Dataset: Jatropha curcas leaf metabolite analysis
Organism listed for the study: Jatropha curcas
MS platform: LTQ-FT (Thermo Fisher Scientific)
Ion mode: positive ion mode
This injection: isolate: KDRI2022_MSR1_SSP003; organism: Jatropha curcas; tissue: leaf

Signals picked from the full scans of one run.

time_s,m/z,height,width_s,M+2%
1867,452.574,9.2e3,13,-
1867,668.631,7.9e3,13,-
1867,227.549,6.6e3,14,-
1867,452.582,6.4e3,10,-
1867,359.753,5.6e3,12,-
1868,1041.358,6.9e3,10,-
1870,216.560,2.1e4,10,-
1870,668.109,1.5e4,10,-
1870,217.058,1.4e4,10,-
1870,1316.299,1.3e4,8,-
1870,884.142,1.2e4,10,-
1870,903.148,1.2e4,16,-
1870,919.140,1.2e4,8,-
1870,227.544,1.1e4,16,-
1870,217.057,1.1e4,13,-
1870,443.596,1.0e4,11,-
1870,227.548,8.1e3,16,-
1870,563.071,6.8e3,18,-
1870,217.053,6.3e3,8,-
1870,309.004,6.2e3,37,-
1870,415.091,6.1e3,13,-
1870,443.577,6.0e3,11,-
1870,367.081,5.9e3,8,-
1870,382.029,4.8e3,11,-
1870,376.047,3.1e3,13,-
1871,443.587,1.6e4,11,-
1871,1026.971,1.5e4,16,-
1871,903.113,1.4e4,13,-
1871,337.071,1.3e4,8,-
1871,416.106,1.1e4,11,-
1871,884.175,1.0e4,10,-
1871,283.060,1.0e4,11,-
1871,443.602,9.9e3,11,-
1871,1319.810,7.4e3,10,-
1871,229.141,5.8e3,17,-
1871,539.595,5.1e3,25,-
1871,397.081,4.6e3,11,-
1871,443.608,3.8e3,11,-
1872,379.039,2.1e4,7,-
1872,452.073,1.7e4,14,-
1872,313.064,1.0e4,13,-
1872,334.070,7.5e3,11,-
1872,1111.741,6.0e3,13,-
1872,271.191,3.9e3,14,-
1872,517.057,3.5e3,16,-
1874,668.129,1.7e4,13,-
1874,456.094,1.6e4,20,-
1874,277.055,9.2e3,20,-
1874,266.233,6.9e3,24,-
1874,1041.317,5.2e3,16,-
1875,272.191,5.8e3,17,-
1877,519.242,1.9e4,13,-
1877,523.083,9.7e3,23,-
1878,359.748,4.1e3,11,-
1880,304.641,1.1e4,8,-
1880,484.231,7.7e3,8,-
1880,304.634,7.1e3,11,-
1880,426.234,7.0e3,13,-
1880,405.208,6.9e3,11,-
1880,405.196,6.6e3,37,-
1880,405.459,5.1e3,30,-
1880,431.187,4.5e3,12,-
1880,257.162,4.1e3,6,-
1880,591.070,3.5e3,11,-
1880,607.256,2.9e3,39,-
1881,277.061,1.2e4,13,-
1881,208.039,6.7e3,8,-
1881,229.141,3.5e3,8,-
1881,208.036,3.1e3,17,-
1883,811.904,5.3e3,51,-
1883,415.197,5.2e3,11,-
1883,405.204,3.5e3,11,-
1888,236.184,1.3e4,10,-
1888,382.029,6.6e3,24,-
1888,818.914,3.2e3,14,-
1888,519.235,3.0e3,10,-
1889,553.261,1.2e4,23,-
1889,514.286,7.7e3,12,-
1889,311.001,5.2e3,29,-
1889,298.189,3.1e3,16,-
1891,304.641,1.1e4,29,-
1891,304.634,8.7e3,12,-
1891,470.357,8.3e3,30,-
1891,249.206,7.1e3,20,-
1891,553.930,6.6e3,18,-
1891,415.449,5.9e3,7,-
1891,608.275,2.9e3,28,-
1893,271.189,1.9e4,10,-
1893,816.970,6.1e3,20,-
1893,208.039,6.1e3,10,-
1893,405.459,5.8e3,13,-
1893,539.607,4.0e3,15,-
1893,562.341,4.0e3,30,-
1894,665.263,1.2e4,10,-
1896,570.827,5.3e3,38,-
1896,816.942,4.3e3,25,-
1896,625.267,3.4e3,23,-
1898,405.196,5.7e3,30,-
1898,660.308,4.1e3,13,-
1898,821.894,3.7e3,12,-
